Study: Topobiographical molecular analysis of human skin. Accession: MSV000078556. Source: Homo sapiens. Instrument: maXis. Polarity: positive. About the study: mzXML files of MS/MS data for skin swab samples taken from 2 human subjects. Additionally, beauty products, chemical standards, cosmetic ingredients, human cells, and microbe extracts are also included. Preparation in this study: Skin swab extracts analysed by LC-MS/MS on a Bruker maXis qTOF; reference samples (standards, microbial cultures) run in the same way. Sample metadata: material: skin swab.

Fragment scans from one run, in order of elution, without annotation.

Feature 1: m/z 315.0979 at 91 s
high (over 20%): 105.0314 / 149.0580 | mid (5 to 20%): 150.0606 / 173.1307 / 177.0867 / 199.0034 / 313.1584 | low (up to 5%): 151.0682 / 158.9121 / 165.0880 / 178.0916 / 201.1153 / 215.0602 / 257.0468 / 272.2630

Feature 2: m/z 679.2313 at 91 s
high (over 20%): 337.1009 / 338.1049 / 365.1323 / 366.1354 | mid (5 to 20%): 105.0332 / 152.0448 / 367.1380 / 449.0352 / 545.7372 | low (up to 5%): 354.0417 / 364.8709 / 365.1952 / 366.8712 / 417.0633 / 425.2766 / 454.1643 / 496.1220 / 507.0935 / 623.6268 / 637.5308

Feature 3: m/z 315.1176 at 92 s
high (over 20%): 105.0321 / 149.0580 | mid (5 to 20%): 106.0379 / 123.0396 / 150.0614 / 165.0854 / 177.0862 / 178.0906 / 209.0126 / 279.1990 / 283.1328 / 313.1575 | low (up to 5%): 151.0633 / 158.0928 / 173.0208 / 216.0644 / 227.0215 / 293.0264 / 295.0856 / 297.0766 / 313.3268

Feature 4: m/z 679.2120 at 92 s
high (over 20%): 337.1014 / 338.1081 / 365.1329 | mid (5 to 20%): 138.9986 / 366.1374 / 367.1306 | low (up to 5%): 105.0349 / 110.9746 / 197.0031 / 199.0623 / 230.8721 / 322.9580 / 331.0290 / 339.1300 / 364.1573 / 368.1393 / 401.1278 / 457.4412 / 501.0541 / 507.4742 / 581.4963 / 603.1682

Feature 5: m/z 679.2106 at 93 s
high (over 20%): 337.1022 / 365.1328 / 366.1368 | mid (5 to 20%): 338.1075 / 383.0862 / 515.0714 / 554.6864 | low (up to 5%): 284.0233 / 353.0024 / 357.2248 / 360.0109 / 379.2124 / 384.0847 / 417.0632 / 517.1536 / 568.5193 / 598.6453 / 645.2142

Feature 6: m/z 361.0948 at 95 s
high (over 20%): 105.0311 / 163.0730 / 199.0581 | mid (5 to 20%): 106.0356 / 125.0180 / 140.0472 / 155.0684 / 164.0749 / 185.0378 / 198.0201 / 200.0584 / 230.1566 / 243.0557 / 271.0799 | low (up to 5%): 133.9103 / 165.0836 / 181.0445 / 182.0507 / 184.1140 / 197.0772 / 342.2344 / 359.1763

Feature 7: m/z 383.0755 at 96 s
high (over 20%): 139.0033 / 139.0619 / 145.0448 / 173.0495 / 177.0901 / 183.0957 / 198.0761 / 221.0398 / 221.0728 / 222.0346 / 225.1091 / 226.0520 / 227.0934 / 235.0567 / 237.0146 / 251.9926 / 267.0686 / 293.1863 / 302.1145 / 305.1061 / 331.2098 / 381.1290

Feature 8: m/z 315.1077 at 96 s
high (over 20%): 105.0311 / 149.0579 | mid (5 to 20%): 150.0615 / 151.0633 / 177.0902 / 237.0268 / 313.1616 | low (up to 5%): 95.0475 / 100.8654 / 105.0002 / 107.0371 / 157.0820 / 161.0588 / 182.0293 / 204.9709 / 211.1132 / 267.1174 / 273.0584 / 309.0829

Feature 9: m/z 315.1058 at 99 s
high (over 20%): 105.0324 / 149.0581 | mid (5 to 20%): 150.0592 / 177.0876 / 313.1627 | low (up to 5%): 77.0763 / 91.0586 / 95.0475 / 106.0357 / 121.0979 / 157.0795 / 179.1039 / 219.0202 / 228.0862 / 229.0240 / 255.0521 / 255.1061 / 261.1816 / 273.8893 / 279.1558 / 284.0970 / 312.8940

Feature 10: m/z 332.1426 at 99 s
high (over 20%): 105.0320 / 149.0585 / 150.0619 | mid (5 to 20%): 106.0377 / 139.0713 / 151.0697 / 163.1065 / 266.9257 / 269.0445 / 278.1137 / 294.0823 / 295.1505 / 316.8807

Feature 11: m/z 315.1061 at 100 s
high (over 20%): 105.0312 / 149.0585 | mid (5 to 20%): 130.0051 / 156.1043 / 165.0497 / 177.0889 / 178.0943 / 216.0469 / 243.0642 / 254.0688 / 287.0975 / 292.7032 / 299.2395 / 313.1609 | low (up to 5%): 136.0632 / 150.0597 / 168.0722 / 245.0050 / 247.1792 / 284.0569 / 290.0764

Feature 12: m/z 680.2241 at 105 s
high (over 20%): 337.1017 / 365.1341 / 366.1349 | mid (5 to 20%): 338.1049 / 367.1394 / 661.1182 | low (up to 5%): 165.0548 / 229.0361 / 239.9930 / 247.0480 / 317.2065 / 339.1021 / 360.9246 / 381.2712 / 427.1443 / 473.0677 / 473.1628 / 511.6076 / 524.1355 / 552.5535

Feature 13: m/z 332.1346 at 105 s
high (over 20%): 149.0574 / 150.0609 | mid (5 to 20%): 105.0320 / 106.0370 / 109.0645 / 129.0683 / 149.0080 / 151.0379 / 169.0480 / 177.0505 / 201.0900 / 222.0592 / 243.0798 / 247.0699 / 249.0175 / 259.8404 / 260.8669 / 263.0003 / 288.1192 / 290.0731 / 311.0681 / 316.0885

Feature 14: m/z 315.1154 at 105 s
high (over 20%): 105.0312 / 149.0585 | mid (5 to 20%): 106.0363 / 150.0619 / 177.0880 / 183.0989 / 313.1630 | low (up to 5%): 129.9780 / 151.0398 / 178.9949 / 179.0667 / 221.0552 / 231.0746 / 236.0882 / 247.0448 / 260.1674 / 272.0728 / 272.2532 / 291.0357

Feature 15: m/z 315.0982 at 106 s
high (over 20%): 105.0317 / 149.0577 / 150.0618 | mid (5 to 20%): 106.0356 / 170.0835 / 177.0882 / 285.0597 / 313.1590 | low (up to 5%): 135.0771 / 147.9807 / 151.0609 / 165.9859 / 184.0683 / 220.0985 / 265.1682 / 284.9993

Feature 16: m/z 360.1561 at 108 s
high (over 20%): 105.0310 / 163.0733 | mid (5 to 20%): 106.0349 / 135.0424 / 164.0760 / 341.2679 | low (up to 5%): 102.0610 / 121.1001 / 156.0099 / 279.0861 / 331.0528 / 357.1234

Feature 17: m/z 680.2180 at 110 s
high (over 20%): 337.1013 / 365.1330 / 366.1347 | mid (5 to 20%): 212.9865 / 338.1000 / 367.1425 / 367.2027 | low (up to 5%): 105.0369 / 163.0710 / 218.0856 / 265.8939 / 277.8221 / 293.9597 / 297.0321 / 301.0305 / 318.0107 / 329.0136 / 350.9846 / 352.3641 / 580.1260 / 659.5344 / 678.2869

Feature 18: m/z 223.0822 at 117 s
high (over 20%): 111.0417 / 115.0366 / 115.0516 / 123.0110 / 129.0187 / 131.0318 / 137.0972 / 140.0390 / 141.0053 / 160.9897 / 161.1302 / 164.9782 / 165.1315 / 173.0497 / 176.0783 / 179.0694 / 179.1173 / 179.9858 / 205.0820 / 205.1276 / 207.0986 / 218.0915

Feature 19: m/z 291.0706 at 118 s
high (over 20%): 123.0425 / 139.0370 / 165.0536 / 207.0614 | mid (5 to 20%): 91.0529 / 103.0488 / 119.0459 / 125.0445 / 138.0977 / 140.0409 / 143.0453 / 147.0426 / 161.0570 / 163.0368 / 183.1012 / 203.0656 / 217.0475 / 223.0283 / 229.0091 / 231.0645 / 233.1561 / 249.0723

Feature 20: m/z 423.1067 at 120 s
high (over 20%): 123.0428 / 139.0389 / 223.0918 / 225.1066 / 291.0847 | mid (5 to 20%): 115.0516 / 163.0305 / 165.0525 / 169.0480 / 179.0562 / 197.0396 / 224.0971 / 224.9684 / 225.9864 / 234.0855 / 246.0928 / 251.0610 / 277.0871 / 283.0962 / 292.0844 / 321.0388 / 342.9974

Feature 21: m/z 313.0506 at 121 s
high (over 20%): 105.0321 / 149.0577 | mid (5 to 20%): 111.0124 / 128.0652 / 130.0369 / 143.9861 / 150.0574 / 161.0085 / 167.0301 / 175.1115 / 177.0850 / 227.0846 / 228.1224 / 235.0142 / 273.0675 / 283.0527 / 311.0507 / 311.1422 | low (up to 5%): 139.0350 / 208.0682 / 254.0278 / 293.2036

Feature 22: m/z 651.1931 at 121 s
high (over 20%): 337.1021 / 338.1058 | mid (5 to 20%): 119.0501 / 123.0465 / 139.0375 / 199.0905 / 207.0571 / 291.0865 / 292.0881 / 337.1816 / 359.0989 | low (up to 5%): 105.0309 / 165.0523 / 209.0042 / 227.0607 / 247.0012 / 262.8521 / 297.0803 / 340.1195 / 348.0818 / 387.1090 / 389.1183

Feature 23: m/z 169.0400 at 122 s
high (over 20%): 111.0054 / 126.0280 / 141.0522 / 142.0550 | mid (5 to 20%): 95.0475 / 99.0408 / 105.9743 / 109.0289 / 111.0438 / 123.0772 / 125.0725 / 125.0925 / 127.0295 / 128.0315 / 129.0548 / 138.0375 / 139.0362 / 143.0548 / 151.0464 / 151.0714 / 154.0213 / 160.0789

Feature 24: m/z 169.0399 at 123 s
high (over 20%): 141.0527 | mid (5 to 20%): 109.0268 / 109.0649 / 110.0310 / 111.0065 / 125.0578 / 126.0298 / 142.0566 / 151.0383 / 154.0252 | low (up to 5%): 91.0535 / 93.0351 / 97.0642 / 107.0865 / 108.0190 / 110.0689 / 123.0781 / 127.0329 / 129.0367 / 137.9646 / 145.0353 / 167.0664

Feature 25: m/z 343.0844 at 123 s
high (over 20%): 105.0320 / 163.0733 / 181.0485 | mid (5 to 20%): 123.0419 / 164.0778 / 165.0534 / 171.0989 / 182.0497 / 199.0598 / 325.0894 / 325.1914 | low (up to 5%): 91.0529 / 107.0433 / 125.0236 / 128.0472 / 137.0204 / 183.0904 / 201.0421 / 284.0838 / 317.1038 / 327.0153 / 335.6900

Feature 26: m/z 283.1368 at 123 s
high (over 20%): 105.0329 / 105.0716 / 115.0558 / 118.0046 / 151.0365 / 163.0761 / 168.9989 / 169.0532 / 171.1327 / 177.1669 / 192.0784 / 199.9948 / 206.9912 / 215.0203 / 219.0262 / 223.0920 / 240.9889 / 252.1142 / 260.0905 / 267.0266 / 271.0801 / 275.0950

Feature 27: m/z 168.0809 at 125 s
high (over 20%): 117.0882 / 131.1038 / 149.1161 / 150.1178 | mid (5 to 20%): 109.0271 / 109.0592 / 111.0063 / 115.0033 / 118.0932 / 126.0278 / 139.0724 / 141.0519 / 151.0364 / 166.1465 | low (up to 5%): 98.9537 / 99.0447 / 113.0599 / 123.0431 / 128.0224 / 130.0119 / 132.0602 / 159.0216

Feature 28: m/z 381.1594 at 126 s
high (over 20%): 147.0310 / 233.0681 / 234.0684 / 251.0750 | mid (5 to 20%): 120.0740 / 133.0169 / 135.0470 / 143.9669 / 165.0542 / 171.0977 / 177.0716 / 187.0614 / 193.0527 / 202.0807 / 205.0766 / 208.1140 / 216.0846 / 263.1228 / 265.1164 / 335.1745 / 336.1746 / 372.6632

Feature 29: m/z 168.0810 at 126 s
high (over 20%): 149.1155 | mid (5 to 20%): 112.0474 / 117.0882 / 123.0423 / 131.1040 / 147.9735 / 148.0726 / 150.1172 | low (up to 5%): 93.0692 / 99.0764 / 111.0062 / 111.0417 / 121.0481 / 122.0339 / 132.0625 / 137.0297 / 141.0588 / 147.0331 / 147.0607 / 149.0274 / 159.0492 / 166.1370

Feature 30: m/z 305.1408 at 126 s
high (over 20%): 122.0346 / 137.0573 | mid (5 to 20%): 94.0381 / 95.0417 / 123.0426 / 138.0615 / 153.0658 / 155.0340 / 182.0682 / 227.1654 / 273.1086 | low (up to 5%): 101.8643 / 119.0457 / 145.0592 / 151.0804 / 154.0543 / 163.1116 / 194.8936 / 213.0890 / 253.1285 / 271.0938 / 285.2821

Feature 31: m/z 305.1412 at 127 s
high (over 20%): 137.0583 | mid (5 to 20%): 94.0405 / 122.0333 / 123.0406 / 138.0612 / 139.0408 / 149.0594 / 149.1172 / 155.0305 / 181.0623 / 183.0366 / 196.1251 / 213.0883 / 221.0640 / 273.1090 / 275.1147 / 285.1201 / 287.0908 | low (up to 5%): 211.0757 / 230.9809 / 234.0215 / 268.1485

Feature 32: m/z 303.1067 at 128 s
high (over 20%): 122.0347 / 137.0581 | mid (5 to 20%): 94.0391 / 138.0620 / 273.1100 | low (up to 5%): 123.0397 / 132.9963 / 149.0573 / 153.0673 / 169.0623 / 170.0726 / 181.0641 / 184.9324 / 205.8914 / 213.0923 / 222.1621 / 238.0592 / 239.0453 / 241.0824 / 253.0861 / 274.1067 / 285.2811

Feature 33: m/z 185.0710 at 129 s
high (over 20%): 125.0585 / 153.0530 / 154.0602 | mid (5 to 20%): 110.0352 / 155.0627 / 170.0549 | low (up to 5%): 95.0112 / 97.9673 / 111.0422 / 112.0458 / 123.0434 / 126.0609 / 127.0375 / 138.0282 / 139.0369 / 156.0654 / 157.0828

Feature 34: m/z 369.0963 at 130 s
high (over 20%): 153.0516 / 163.0761 / 165.1238 / 171.0983 / 185.0769 / 193.9816 / 201.0110 / 202.0016 / 205.1190 / 212.0532 / 213.0097 / 220.0100 / 221.0374 / 223.0935 / 229.9818 / 278.0702 / 283.0425 / 362.6641 / 366.1368 / 367.1398 / 367.1722 / 367.2980

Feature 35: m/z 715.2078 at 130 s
high (over 20%): 369.1127 | mid (5 to 20%): 185.0790 / 365.1316 / 366.0990 / 366.1331 / 370.1179 | low (up to 5%): 153.0509 / 163.0431 / 201.0038 / 218.0503 / 242.0332 / 249.0363 / 259.0526 / 280.0255 / 311.1347 / 347.1248 / 367.0934 / 367.1259 / 369.0510 / 369.1775 / 371.1194 / 387.1204

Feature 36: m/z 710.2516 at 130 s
high (over 20%): 153.0535 / 185.0793 / 347.1308 / 365.1340 / 366.1336 / 369.1120 | mid (5 to 20%): 110.0342 / 125.0577 / 154.0581 / 170.0572 / 186.0827 / 191.0744 / 348.1330 / 364.1154 / 367.1368 | low (up to 5%): 208.0891 / 225.9983 / 337.1010 / 349.1308 / 361.1465 / 364.1595 / 539.1705

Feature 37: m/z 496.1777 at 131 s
high (over 20%): 153.0521 / 185.0793 / 317.1206 / 347.1321 | mid (5 to 20%): 110.0288 / 124.0407 / 125.0582 / 133.0487 / 148.0412 / 150.0729 / 154.0599 / 186.0808 / 193.0523 / 221.0729 / 234.1432 / 241.0691 / 250.0821 / 263.0876 / 281.0989 / 293.1088 / 299.1101 / 496.1752

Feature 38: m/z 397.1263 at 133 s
high (over 20%): 105.0289 / 110.9706 / 140.0391 / 168.1472 / 171.0990 / 177.0913 / 178.0918 / 183.0744 / 209.0704 / 215.1121 / 221.0760 / 235.0971 / 236.0914 / 245.0803 / 247.0982 / 251.1305 / 278.1008 / 311.0614 / 344.2018 / 374.1043 / 377.3298 / 395.2013

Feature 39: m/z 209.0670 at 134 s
high (over 20%): 91.0530 / 105.0330 / 121.0662 / 122.0603 / 135.0702 / 149.0559 / 153.0874 / 163.1106 / 166.0598 / 173.1360 / 177.0543 / 177.0849 / 178.0606 / 179.0322 / 181.0832 / 181.1239 / 186.0020 / 191.1015 / 192.0991 / 193.0800 / 194.0556 / 195.0567

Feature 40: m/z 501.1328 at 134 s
high (over 20%): 498.1444 / 498.6501 / 499.1523 | mid (5 to 20%): 124.9888 / 125.0607 / 143.0002 / 154.0585 / 185.0802 / 197.0814 / 199.0232 / 201.0083 / 223.1352 / 227.0906 / 241.0389 / 259.0431 / 283.1077 / 298.0337 / 301.0652 / 453.1282 / 454.1294 / 495.0778 / 499.3870

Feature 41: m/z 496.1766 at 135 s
high (over 20%): 125.0578 / 153.0532 / 185.0792 / 209.0791 / 227.0909 / 281.0989 | mid (5 to 20%): 110.0334 / 133.0471 / 154.0602 / 167.0690 / 186.0820 / 194.0562 / 197.0806 / 210.0819 / 251.0874 / 282.1023 / 299.1100 / 311.1091 / 317.1186 / 347.1307 | low (up to 5%): 139.0356 / 432.1194

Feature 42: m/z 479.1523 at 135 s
high (over 20%): 185.0784 / 194.0549 / 197.0782 / 209.0783 / 227.0898 / 251.0878 / 281.0995 / 311.1110 / 317.1194 | mid (5 to 20%): 133.0473 / 166.0613 / 167.0684 / 170.0573 / 178.0602 / 179.0330 / 182.0549 / 195.0609 / 228.0922 / 263.0869 / 282.1007 / 293.1020 / 299.1097

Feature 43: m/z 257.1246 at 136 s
high (over 20%): 133.0630 / 137.0577 / 165.0892 | mid (5 to 20%): 94.0403 / 103.0515 / 105.0683 / 122.0350 / 135.0403 / 138.0621 / 149.0954 / 163.0729 / 166.0919 / 175.0745 / 183.0996 / 203.1075 / 209.1127 / 221.1128 / 239.1274 | low (up to 5%): 134.0673 / 181.0847 / 188.9829 / 238.0566

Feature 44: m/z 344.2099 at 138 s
high (over 20%): 105.0326 / 133.0847 / 163.0736 / 177.1091 / 221.1320 / 327.1991 | mid (5 to 20%): 125.0992 / 145.0234 / 164.0762 / 178.1175 / 195.1211 / 211.0716 / 233.0767 / 239.0884 / 239.1507 / 265.1003 / 271.1555 / 283.1716 / 287.0775 / 291.1951 / 328.2014 / 329.2030

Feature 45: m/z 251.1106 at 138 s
high (over 20%): 99.0388 / 101.0033 / 115.0570 / 145.1072 / 147.0777 / 149.0668 / 150.0997 / 167.0249 / 172.0338 / 176.0309 / 178.0519 / 184.0629 / 187.0583 / 189.0949 / 197.1149 / 201.0901 / 207.0885 / 217.1266 / 218.0622 / 220.0956 / 233.1198 / 249.1021

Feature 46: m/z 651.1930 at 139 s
high (over 20%): 337.1018 / 338.1061 | mid (5 to 20%): 307.1082 / 308.1458 / 311.1440 / 365.1373 / 366.1369 / 461.2637 | low (up to 5%): 133.9496 / 149.0517 / 213.1055 / 238.9562 / 251.1209 / 261.1013 / 281.1260 / 309.1357 / 336.1456 / 342.0619 / 357.0298 / 359.0424 / 477.0987 / 532.0947

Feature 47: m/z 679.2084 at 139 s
high (over 20%): 337.1024 / 365.1333 / 366.1364 | mid (5 to 20%): 338.1054 / 339.1211 / 367.1421 | low (up to 5%): 109.0977 / 163.0626 / 205.0138 / 267.0201 / 335.1446 / 339.1635 / 356.2038 / 367.0429 / 367.2029 / 451.8964 / 469.1281 / 519.5803 / 522.1212 / 528.1625 / 591.1489 / 619.3201

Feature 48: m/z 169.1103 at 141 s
high (over 20%): 152.1054 | mid (5 to 20%): 88.9799 / 94.0661 / 95.0475 / 98.0973 / 99.0407 / 100.9773 / 105.0044 / 107.0804 / 112.0791 / 127.0977 / 128.0180 / 128.1019 / 138.0463 / 141.0525 / 151.0390 / 152.0768 / 153.1062 / 154.0371 / 160.0463 | low (up to 5%): 108.0846 / 110.0590

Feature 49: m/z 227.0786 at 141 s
high (over 20%): 95.0481 / 155.0687 / 169.1195 / 181.0474 / 209.0793 | mid (5 to 20%): 99.0417 / 109.0630 / 123.0089 / 123.0423 / 133.0996 / 140.0453 / 145.0976 / 149.0590 / 151.1116 / 156.0717 / 165.0881 / 182.0511 / 193.1187 / 200.9745 / 207.1372 / 208.1399 / 209.1192

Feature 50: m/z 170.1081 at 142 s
high (over 20%): 152.1052 | mid (5 to 20%): 124.1086 / 128.1059 / 153.1083 | low (up to 5%): 107.0809 / 109.0637 / 110.0582 / 111.0584 / 111.0773 / 123.0764 / 125.0925 / 125.1148 / 127.0979 / 129.1067 / 132.0008 / 134.0956 / 135.1025 / 141.0430 / 142.0649 / 151.0819 / 160.0714 / 167.9726

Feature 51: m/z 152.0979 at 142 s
high (over 20%): 125.0579 | mid (5 to 20%): 93.0327 / 94.0356 / 94.0577 / 97.0618 / 99.0230 / 105.0370 / 107.0806 / 108.0309 / 109.0582 / 110.0337 / 110.0938 / 111.0782 / 118.0651 / 123.0788 / 126.0416 / 126.0601 / 126.9718 / 131.9780 / 134.0623 / 134.0908 / 135.0424

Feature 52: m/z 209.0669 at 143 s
high (over 20%): 95.0824 / 105.0322 / 109.0624 / 112.1170 / 121.0639 / 123.0802 / 124.1183 / 137.0594 / 144.0601 / 148.0219 / 149.0564 / 149.0945 / 150.0617 / 161.1328 / 165.1236 / 167.0677 / 167.1063 / 170.0577 / 179.0322 / 187.1235 / 207.0963 / 207.1335

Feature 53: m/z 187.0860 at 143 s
high (over 20%): 123.0790 / 151.0734 | mid (5 to 20%): 93.0693 / 95.0832 / 105.0683 / 107.0812 / 108.0516 / 109.0645 / 112.0160 / 112.0454 / 118.0133 / 121.9659 / 133.0640 / 134.0278 / 139.0759 / 141.0904 / 149.0954 / 153.0172 / 167.0576 / 169.0835 / 170.0473 / 175.0615

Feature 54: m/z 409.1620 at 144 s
high (over 20%): 105.0349 / 122.0691 / 124.0374 / 125.0369 / 127.0368 / 149.0881 / 177.0479 / 183.1120 / 209.0616 / 221.0789 / 225.0727 / 226.0611 / 250.0701 / 253.0843 / 268.0762 / 280.0502 / 284.1978 / 313.1967 / 316.1451 / 330.1218 / 341.1101 / 389.1104

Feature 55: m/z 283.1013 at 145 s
high (over 20%): 211.0989 / 265.1375 / 281.1349 | mid (5 to 20%): 97.0603 / 109.1039 / 123.1125 / 135.0401 / 138.9776 / 149.0614 / 153.0852 / 173.0915 / 181.0864 / 183.1362 / 200.0370 / 205.1675 / 209.0731 / 214.1080 / 219.0527 / 238.1517 / 259.0815 / 263.0926 / 268.1418

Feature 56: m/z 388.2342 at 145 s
high (over 20%): 133.0843 / 177.1115 / 371.2252 / 372.2283 | mid (5 to 20%): 207.1363 / 209.1508 / 221.1370 / 239.1436 / 283.1749 / 327.1971 | low (up to 5%): 123.0781 / 134.0847 / 135.1141 / 149.0965 / 163.1117 / 191.1408 / 193.0938 / 208.1378 / 222.1429 / 265.1650 / 353.2173 / 373.2283

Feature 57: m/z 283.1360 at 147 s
high (over 20%): 95.0805 / 101.0612 / 107.0824 / 135.1141 / 153.1279 / 155.0999 / 161.0665 / 168.0723 / 177.1299 / 178.9923 / 185.1056 / 202.0865 / 209.1134 / 214.0237 / 223.2451 / 227.7622 / 245.0708 / 246.8637 / 259.0719 / 265.1407 / 281.0919 / 281.1346

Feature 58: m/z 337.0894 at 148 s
high (over 20%): 107.0515 / 143.1166 / 181.0581 / 202.0045 / 229.1113 / 231.0607 / 267.0168 / 271.0964 / 317.1675 / 334.7471 / 335.1466 | mid (5 to 20%): 131.0477 / 153.0024 / 165.0395 / 172.1172 / 251.0767 / 255.0427 / 283.1529 / 299.1541 / 303.0761 / 303.1280 / 318.2058

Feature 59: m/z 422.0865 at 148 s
high (over 20%): 106.0276 / 124.0369 / 125.0391 / 127.0390 / 137.0232 / 250.0690 / 268.0775 / 269.0795 / 404.0993 | mid (5 to 20%): 110.9725 / 125.0596 / 147.0390 / 181.0837 / 192.0750 / 194.0646 / 196.0565 / 225.1085 / 232.0596 / 250.0350 / 258.0360 / 265.1410 / 373.1470

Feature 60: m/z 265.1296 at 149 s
high (over 20%): 111.0415 / 159.0769 / 187.1077 / 193.0832 / 211.1097 / 236.0792 / 247.1298 | mid (5 to 20%): 98.9765 / 117.0664 / 119.0854 / 129.0696 / 147.0773 / 159.1153 / 171.0770 / 173.1281 / 175.0731 / 189.0868 / 217.1221 / 227.0729 / 229.1255 / 249.1079 / 251.0828

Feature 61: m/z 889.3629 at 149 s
high (over 20%): 265.1412 / 445.2053 | mid (5 to 20%): 105.0655 / 137.0600 / 155.1024 / 159.1165 / 176.0783 / 193.0868 / 194.0872 / 199.1129 / 217.1177 / 218.1209 / 229.1153 / 235.1300 / 247.1290 / 266.1444 / 283.1505 / 284.1604 / 401.1519 / 446.2076 / 467.1833 / 579.1749

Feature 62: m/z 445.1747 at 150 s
high (over 20%): 265.1414 | mid (5 to 20%): 121.0608 / 193.0809 / 217.1221 / 247.1290 / 248.1312 / 263.1479 / 266.1436 | low (up to 5%): 91.0567 / 115.0516 / 127.0368 / 145.0641 / 167.1071 / 187.1113 / 199.1105 / 211.1105 / 235.1304 / 245.1369 / 264.1516 / 283.1492 / 284.1475 / 288.0822

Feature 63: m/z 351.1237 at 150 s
high (over 20%): 96.9977 / 99.0448 / 102.0912 / 105.0309 / 111.0794 / 148.0776 / 149.0930 / 151.0976 / 169.0428 / 176.9659 / 181.0811 / 181.1132 / 195.0603 / 220.0631 / 224.0717 / 231.0686 / 251.0799 / 278.1570 / 286.0980 / 289.0278 / 297.1728 / 349.2623
